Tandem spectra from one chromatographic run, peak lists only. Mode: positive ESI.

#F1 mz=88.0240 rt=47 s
55.9354 8
55.9811 13
57.9351 11
60.9858 22
68.9815 8
70.9412 29
72.9371 100
78.9967 23
81.9365 16
86.0600 31

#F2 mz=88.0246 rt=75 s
55.9338 6
56.9651 6
65.9652 17
71.9282 7
72.9371 100
78.9950 6
81.9587 8
86.0601 21
86.0951 7

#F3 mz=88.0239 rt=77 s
57.9346 10
65.0369 8
70.0646 15
70.9411 8
72.9371 100
78.9956 10
80.9422 9
80.9915 9
81.9379 16
86.0588 10

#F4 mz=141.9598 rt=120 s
56.9417 11
60.9861 39
62.9822 19
78.9973 27
80.9939 22
84.9597 100
97.9912 18
102.0118 11
104.0087 33
122.0188 61

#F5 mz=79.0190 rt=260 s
56.0567 9
56.9642 13
58.0646 100
59.9740 8
60.9729 8
67.0551 8
69.0694 8
70.0641 23
71.0727 16
72.9366 13

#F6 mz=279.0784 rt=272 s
84.9590 14
115.0615 11
149.0220 22
195.9115 11
201.0460 100
202.0485 18
212.9445 10
213.9225 64
219.0579 85
231.9312 14

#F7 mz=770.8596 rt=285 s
90.9768 5
158.9643 5
226.9518 100
227.9553 4
294.9395 8
362.9268 35
430.9142 21
498.9018 4

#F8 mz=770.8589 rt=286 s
90.9768 5
158.9644 5
226.9519 100
227.9553 4
294.9393 9
362.9269 35
430.9145 20
498.9021 5

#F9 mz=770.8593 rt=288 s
90.9767 5
158.9644 5
226.9520 100
227.9555 3
294.9398 8
362.9272 37
430.9149 22
498.9023 5
566.8896 3

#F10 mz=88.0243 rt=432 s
55.9334 21
55.9795 21
56.9639 21
68.0489 17
70.0637 25
70.9418 31
71.0687 27
72.9380 59
86.0600 100

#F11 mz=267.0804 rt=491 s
136.0619 10
162.0547 8
176.0715 27
183.1492 32
195.1137 9
203.0793 24
211.1440 100
215.0704 8
243.0655 11
267.0779 21

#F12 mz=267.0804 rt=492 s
86.0592 5
136.0618 15
176.0710 20
183.1490 26
203.0794 27
211.1444 100
231.0830 6
243.0640 6
253.1672 8
267.0773 16

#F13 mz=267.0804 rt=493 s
70.0650 5
98.0600 7
110.0725 7
136.0625 8
176.0714 15
183.1495 23
203.0795 27
211.1441 100
242.0693 4
267.0792 14

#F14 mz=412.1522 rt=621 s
94.0288 35
213.1026 8
231.1130 21
259.1080 4
277.1187 100
278.1218 16
409.1609 10

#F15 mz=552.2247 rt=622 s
94.0287 11
213.1033 8
231.1123 25
232.1162 9
244.1649 7
259.1058 6
277.1191 100
278.1216 13
281.0818 6
299.1716 6

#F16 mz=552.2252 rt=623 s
94.0284 8
213.1027 3
215.1176 3
231.1132 20
259.1078 3
277.1191 100
278.1236 12
279.1251 4
304.1039 3

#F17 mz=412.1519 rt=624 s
84.0444 4
94.0288 45
213.1026 9
231.1132 20
259.1081 3
277.1185 100
278.1219 16
409.1611 11

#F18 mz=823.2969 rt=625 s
231.1129 7
276.1080 5
277.1185 100
278.1220 16
409.1609 6
415.1351 4
547.1775 4
552.2191 12
553.2222 3
823.2894 3

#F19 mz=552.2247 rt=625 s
94.0291 6
213.1020 11
231.1134 25
232.1156 4
259.1081 5
271.1057 3
277.1190 100
278.1211 15
299.1767 8
409.1625 7

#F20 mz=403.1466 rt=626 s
94.0291 39
202.0851 8
215.1179 5
231.1125 28
241.0988 8
260.1271 13
277.1190 100
278.1222 17
291.1827 9
321.1806 22

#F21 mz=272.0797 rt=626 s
94.0285 3
98.0602 5
183.1495 28
184.1526 4
210.1590 4
211.1444 100
212.1481 15
253.1669 6
270.1926 19

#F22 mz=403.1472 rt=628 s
72.0806 10
94.0283 51
231.1116 11
260.1286 31
277.1178 100
278.1235 15
291.1825 9
321.1813 45
322.1826 9
401.2067 10

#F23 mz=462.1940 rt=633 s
277.1190 5
283.0945 10
299.0901 12
311.0880 20
313.1047 100
314.1078 14
330.1314 20
356.1469 14
357.1517 4
462.1884 28

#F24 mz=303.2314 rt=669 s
84.0807 46
144.1027 5
200.1073 5
217.1337 34
226.1810 18
244.1439 6
245.1289 100
246.1326 15
287.1509 9
303.2281 6

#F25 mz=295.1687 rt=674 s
86.0964 1
161.1076 14
162.1111 2
217.0253 1
295.1656 100

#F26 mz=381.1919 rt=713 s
84.0806 68
123.0806 29
187.0789 57
206.1537 23
235.0819 100
254.1586 47
269.1853 20
317.1894 26
318.1559 16
381.1873 17

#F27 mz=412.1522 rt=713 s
94.0286 17
213.1031 10
213.1221 4
231.1131 21
232.1153 4
241.0975 3
275.1384 4
277.1188 100
278.1222 18
409.1626 9

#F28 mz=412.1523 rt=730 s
84.0446 3
94.0288 14
213.1023 10
231.1131 22
232.1160 3
259.1078 3
277.1186 100
278.1216 17
409.1607 8

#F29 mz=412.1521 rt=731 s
84.0443 5
94.0288 18
213.1024 9
231.1130 23
232.1163 3
259.1079 4
277.1185 100
278.1218 17
409.1611 10

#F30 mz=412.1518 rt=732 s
84.0444 4
94.0287 20
112.0394 3
213.1022 9
231.1129 23
232.1163 3
259.1078 4
277.1183 100
278.1217 17
409.1611 10

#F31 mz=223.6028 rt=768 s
105.0335 14
166.0360 15
167.0435 19
181.0609 25
195.0803 15
202.0795 100
207.0808 34
208.0872 15
209.0887 76
215.0872 19

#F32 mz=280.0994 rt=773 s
70.0651 28
98.0596 7
107.0489 14
136.0762 18
201.0466 8
202.1074 10
233.1281 14
261.1237 100
262.1265 13
280.0983 7

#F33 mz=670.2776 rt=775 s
211.1441 19
261.1236 100
262.1270 16
280.0970 76
413.2689 16
431.0742 21
446.1943 25
555.3137 29
583.2159 17
668.3992 48

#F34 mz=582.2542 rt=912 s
218.1026 35
228.0870 34
299.1606 36
317.1714 10
401.1711 45
402.1746 12
419.1820 100
420.1851 26
518.2505 25
519.2532 7

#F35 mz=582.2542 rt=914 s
218.1026 35
228.0870 32
299.1604 31
317.1714 9
401.1713 43
402.1744 10
419.1819 100
420.1852 26
518.2505 24
519.2534 8

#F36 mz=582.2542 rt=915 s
218.1027 34
228.0871 31
299.1606 33
317.1711 8
401.1715 44
402.1746 11
419.1820 100
420.1851 25
518.2504 24
519.2543 8

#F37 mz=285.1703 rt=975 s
126.1271 3
140.1432 3
158.0597 25
223.0870 4
241.0977 100
242.1003 12
283.1505 7
285.1668 11

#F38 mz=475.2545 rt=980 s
86.0963 13
209.0385 9
275.2234 23
319.2497 22
329.0918 17
341.0918 25
347.2447 100
348.2477 25
364.2713 41
365.2739 10

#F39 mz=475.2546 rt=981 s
86.0964 12
275.2235 23
312.0652 10
319.2495 21
329.0915 18
341.0919 27
347.2447 100
348.2479 24
364.2713 40
365.2744 10

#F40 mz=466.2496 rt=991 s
86.0963 15
240.0437 16
275.2234 25
311.0811 21
319.2500 22
323.0813 57
347.2446 100
348.2479 22
354.0872 13
364.2714 48

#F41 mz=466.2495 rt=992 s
86.0963 22
240.0442 15
275.2234 28
311.0814 22
319.2496 25
323.0814 65
347.2447 100
348.2479 27
354.0875 14
364.2714 55

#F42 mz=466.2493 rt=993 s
86.0964 24
240.0443 15
275.2236 26
311.0813 20
319.2496 24
323.0813 62
347.2447 100
348.2478 24
350.6660 19
364.2712 53

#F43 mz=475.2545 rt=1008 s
267.1105 14
275.2230 37
319.2491 34
323.0811 14
328.1325 15
347.2447 100
348.2478 27
364.2715 39
365.2731 10
410.1128 10

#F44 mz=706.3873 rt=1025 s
121.0284 45
217.1331 16
249.0764 100
250.0797 18
267.0862 96
268.0905 22
390.2641 19
404.2762 14
422.2905 59
440.3010 31

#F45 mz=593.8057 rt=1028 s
113.0585 7
204.0860 10
293.1503 100
294.1526 14
325.1242 11
326.2083 15
327.1395 15
347.2439 9
363.1526 10
593.7984 11

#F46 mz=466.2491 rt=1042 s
86.0963 19
188.1449 7
275.2234 29
316.2023 9
319.2499 28
323.0815 6
347.2444 100
348.2470 19
364.2710 29
365.2740 8

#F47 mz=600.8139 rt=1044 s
293.1501 23
294.1534 4
492.2738 5
500.7504 5
506.2717 6
506.7734 4
544.2676 3
591.8032 4
592.3005 5
600.8087 100

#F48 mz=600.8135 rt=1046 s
293.1498 17
492.2733 4
500.7502 4
506.2712 5
506.7725 3
544.2665 3
586.8107 3
591.8033 5
592.3008 5
600.8078 100

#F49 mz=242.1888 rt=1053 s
70.0648 7
81.0698 13
113.0721 6
120.0802 6
147.1164 7
182.1541 9
189.1387 13
200.1650 21
207.1496 20
242.1865 100

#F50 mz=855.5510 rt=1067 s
406.2956 8
424.3061 24
425.3098 7
570.3641 100
571.3675 42
572.3702 9

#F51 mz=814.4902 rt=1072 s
374.2692 10
388.2845 14
392.2797 10
406.2953 50
407.2987 13
424.3058 100
425.3094 24
570.3638 92
571.3676 30
572.3701 8

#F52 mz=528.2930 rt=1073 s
182.0996 76
253.1409 21
275.2233 22
299.1834 15
319.2487 21
347.2446 100
348.2472 20
364.2706 55
365.2740 18
447.1689 16

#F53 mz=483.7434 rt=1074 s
86.0962 18
245.1287 11
275.2230 25
294.2177 7
319.2496 26
347.2442 100
348.2464 26
364.2706 20
365.2737 8
416.2653 13

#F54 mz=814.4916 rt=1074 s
374.2689 10
388.2846 13
392.2797 9
406.2952 46
407.2988 13
424.3058 92
425.3094 25
570.3636 100
571.3671 34
572.3701 8

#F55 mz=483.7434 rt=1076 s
86.0964 15
188.1438 5
245.1286 23
275.2231 25
316.2020 6
319.2493 20
347.2444 100
348.2473 22
364.2715 18
416.2659 10

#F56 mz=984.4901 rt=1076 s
659.4241 13
861.4705 14
862.4731 6
923.4532 32
924.4559 16
925.4574 6
966.4711 73
967.4747 40
968.4750 15
984.4820 100

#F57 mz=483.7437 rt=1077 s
86.0963 17
245.1286 43
275.2234 23
316.2021 5
319.2493 21
320.2529 5
347.2446 100
348.2478 21
364.2706 19
416.2658 12

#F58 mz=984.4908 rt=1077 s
659.4241 11
861.4709 13
862.4736 6
923.4531 31
924.4557 16
925.4568 5
966.4711 72
967.4742 42
968.4742 15
984.4816 100

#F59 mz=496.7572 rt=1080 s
86.0963 16
160.1285 8
174.1261 11
275.2233 23
319.2494 21
347.2444 100
348.2475 27
364.2709 37
365.2740 9
369.0866 12

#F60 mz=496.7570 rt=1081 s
86.0964 16
160.1285 10
174.1259 14
275.2232 25
319.2494 21
347.2443 100
348.2475 23
364.2710 38
365.2740 9
369.0867 13

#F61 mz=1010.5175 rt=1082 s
950.4766 100
951.4794 57
952.4805 21
953.4814 6

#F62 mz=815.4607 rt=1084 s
126.0550 13
138.0550 10
168.0657 12
186.0762 24
204.0867 100
205.0902 10
424.3061 6
534.3431 7

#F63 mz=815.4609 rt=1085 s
126.0550 14
138.0549 11
168.0655 13
186.0762 26
204.0866 100
205.0902 11
424.3061 6
534.3430 9
535.3465 3
612.3749 4

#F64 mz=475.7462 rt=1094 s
86.0963 15
138.0551 11
204.0867 20
275.2232 26
319.2494 25
347.2443 100
348.2475 22
364.2711 30
369.0862 18
438.1081 12

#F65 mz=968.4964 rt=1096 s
334.2126 6
880.4236 5
919.4330 5
923.4525 4
950.4763 78
951.4792 43
952.4799 14
953.4819 4
966.4749 7
968.4869 100

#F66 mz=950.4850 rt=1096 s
204.0861 2
334.2128 5
586.2289 1
761.4011 1
880.4224 4
881.4266 2
919.4335 3
920.4374 1
936.4607 2
950.4761 100

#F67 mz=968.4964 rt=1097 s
125.0960 3
334.2129 5
880.4241 4
919.4356 5
950.4771 82
951.4800 45
952.4799 16
953.4816 4
966.4725 3
968.4875 100

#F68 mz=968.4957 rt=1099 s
334.2129 3
880.4239 4
919.4346 5
920.4368 3
950.4760 82
951.4791 47
952.4799 17
953.4813 5
968.4867 100

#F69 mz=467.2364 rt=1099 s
86.0964 25
261.2079 11
275.2233 34
316.2025 11
319.2497 31
333.2295 21
347.2443 100
348.2469 21
364.2710 26
369.0861 20

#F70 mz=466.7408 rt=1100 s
86.0963 27
188.1432 9
275.2233 34
319.2495 28
333.2282 10
347.2444 100
348.2478 25
364.2710 28
369.0870 21
386.1124 10

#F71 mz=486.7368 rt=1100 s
86.0963 17
174.1261 10
275.2232 28
319.2493 25
347.2443 100
348.2474 29
364.2708 30
369.0866 17
438.1081 12
486.7330 25

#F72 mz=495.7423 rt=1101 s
275.2231 12
347.2445 56
348.2475 12
364.2712 22
378.1984 15
458.2227 13
486.7334 100
487.2344 56
487.7347 19
495.7382 19

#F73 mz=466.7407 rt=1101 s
86.0965 25
188.1436 9
275.2231 30
316.2023 10
319.2498 28
347.2444 100
348.2479 23
364.2712 24
369.0868 17
416.2662 9

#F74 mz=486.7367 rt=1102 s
86.0963 17
174.1260 11
275.2232 29
319.2495 25
347.2443 100
348.2476 29
364.2710 29
369.0865 17
438.1080 11
486.7331 29

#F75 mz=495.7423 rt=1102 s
212.0643 11
347.2444 48
364.2708 21
378.1985 13
386.6754 12
458.2230 12
486.7331 100
487.2345 53
487.7348 20
495.7386 18

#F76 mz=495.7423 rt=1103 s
212.0641 12
347.2444 45
364.2711 20
378.1983 13
386.6755 12
458.2227 14
486.7332 100
487.2347 57
487.7349 21
495.7386 20

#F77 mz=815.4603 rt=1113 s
111.0441 6
126.0551 8
129.0546 15
138.0549 11
168.0656 16
186.0761 31
204.0867 100
205.0900 10
314.1237 29
332.1339 6

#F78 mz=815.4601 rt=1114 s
111.0439 6
126.0548 8
129.0547 16
138.0549 12
168.0656 17
186.0762 29
189.0757 6
204.0866 100
205.0900 10
314.1236 26

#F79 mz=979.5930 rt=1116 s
125.0962 100
253.1435 51
347.2224 19
401.2543 41
487.2693 20
523.2906 26
543.3532 46
653.3893 21
671.4001 38
813.4989 35

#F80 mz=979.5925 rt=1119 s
125.0960 100
143.1068 21
253.1436 47
401.2537 38
523.2907 26
543.3533 42
653.3899 24
671.4008 40
777.4783 21
813.5000 44

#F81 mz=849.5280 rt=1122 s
125.0961 100
143.1068 32
223.1693 14
235.1331 22
253.1436 52
347.2218 19
387.2170 13
423.2382 16
487.2687 14
523.2906 14

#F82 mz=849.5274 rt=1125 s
125.0961 100
143.1066 32
223.1693 13
235.1328 20
239.1276 12
247.1327 14
253.1436 48
347.2222 15
487.2697 12
523.2908 13

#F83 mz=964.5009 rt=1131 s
125.0962 16
385.2582 10
491.3369 6
509.3474 6
527.3584 13
743.4738 6
932.4658 22
933.4698 13
950.4763 8
964.4921 100

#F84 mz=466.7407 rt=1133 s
86.0961 20
220.0820 9
275.2243 29
294.2177 8
316.2025 9
319.2495 25
347.2439 100
348.2469 19
364.2705 35
369.0865 12

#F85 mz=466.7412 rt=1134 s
86.0964 19
188.1430 8
275.2230 32
316.2018 12
319.2492 28
347.2444 100
348.2479 21
364.2712 36
365.2744 8
369.0864 9

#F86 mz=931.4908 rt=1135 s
263.1759 2
334.2127 4
567.2355 1
585.2452 1
787.3559 1
861.4298 3
862.4319 1
900.4391 3
901.4427 1
931.4822 100

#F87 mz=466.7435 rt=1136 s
86.0963 19
275.2233 25
316.2020 9
319.2494 25
323.0812 16
347.2444 100
348.2474 23
364.2710 45
365.2742 11
410.1131 12

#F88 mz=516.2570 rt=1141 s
86.0963 16
266.0594 43
275.2228 20
294.2177 8
311.0808 23
319.2496 21
347.2443 100
348.2472 22
364.2706 61
365.2739 13

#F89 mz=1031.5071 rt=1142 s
263.1758 1
334.2120 3
667.2499 1
685.2639 1
931.4812 4
932.4855 2
933.4814 1
961.4431 1
1000.4540 1
1031.4973 100

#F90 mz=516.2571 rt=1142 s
86.0963 14
266.0596 42
275.2230 20
294.2172 8
311.0809 22
319.2494 22
347.2442 100
348.2474 25
364.2708 58
365.2747 11

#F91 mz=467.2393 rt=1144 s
86.0963 25
174.1260 9
188.1434 10
275.2232 30
316.2021 9
319.2493 27
347.2442 100
348.2474 23
364.2707 35
386.1131 10

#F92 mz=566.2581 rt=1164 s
140.0707 12
200.0920 16
218.1023 94
222.0948 22
228.0868 76
299.1603 33
449.1742 100
450.1775 26
467.1849 78
468.1881 21

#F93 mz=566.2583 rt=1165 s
140.0707 14
200.0919 15
218.1025 91
222.0949 23
228.0868 75
299.1604 34
449.1743 100
450.1775 26
467.1849 78
468.1882 21

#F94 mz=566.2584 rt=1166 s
140.0708 14
200.0919 15
218.1024 96
222.0948 22
228.0868 75
299.1604 35
449.1742 100
450.1774 25
467.1849 80
468.1884 22

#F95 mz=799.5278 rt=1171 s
125.0961 84
191.1434 56
199.1485 50
209.1537 58
235.1693 46
253.1432 55
327.2320 48
345.2423 51
439.3217 58
457.3318 100

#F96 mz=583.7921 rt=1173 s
186.0916 36
213.1025 10
245.0924 7
259.1081 100
260.1114 16
275.2235 8
319.2494 9
347.2447 76
348.2477 18
364.2712 26

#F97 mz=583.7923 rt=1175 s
186.0914 38
213.1024 9
245.0928 7
259.1079 100
260.1115 17
275.2236 8
319.2495 8
347.2445 74
348.2479 17
364.2712 28

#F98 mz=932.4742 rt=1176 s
263.1755 1
334.2129 3
523.1973 2
541.2078 1
551.1921 1
862.4134 4
863.4169 2
901.4240 3
902.4279 2
932.4664 100

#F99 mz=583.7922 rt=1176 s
186.0916 39
213.1026 9
245.0922 7
259.1080 100
260.1113 16
275.2239 8
319.2498 8
347.2446 72
348.2476 17
364.2711 27

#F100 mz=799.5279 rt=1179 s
125.0962 82
191.1429 50
209.1536 56
235.1695 49
253.1432 50
263.1648 46
327.2323 51
345.2432 46
439.3215 54
457.3318 100

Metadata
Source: Nocardia
Acquired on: maXis
Preparation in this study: Cultures grown in DMBgly, KsB, MM9 or R4 media; extracts analysed by LC-MS/MS on a maXis qTOF.
Sample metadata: medium: MM9; strain: IFM0406
Dataset: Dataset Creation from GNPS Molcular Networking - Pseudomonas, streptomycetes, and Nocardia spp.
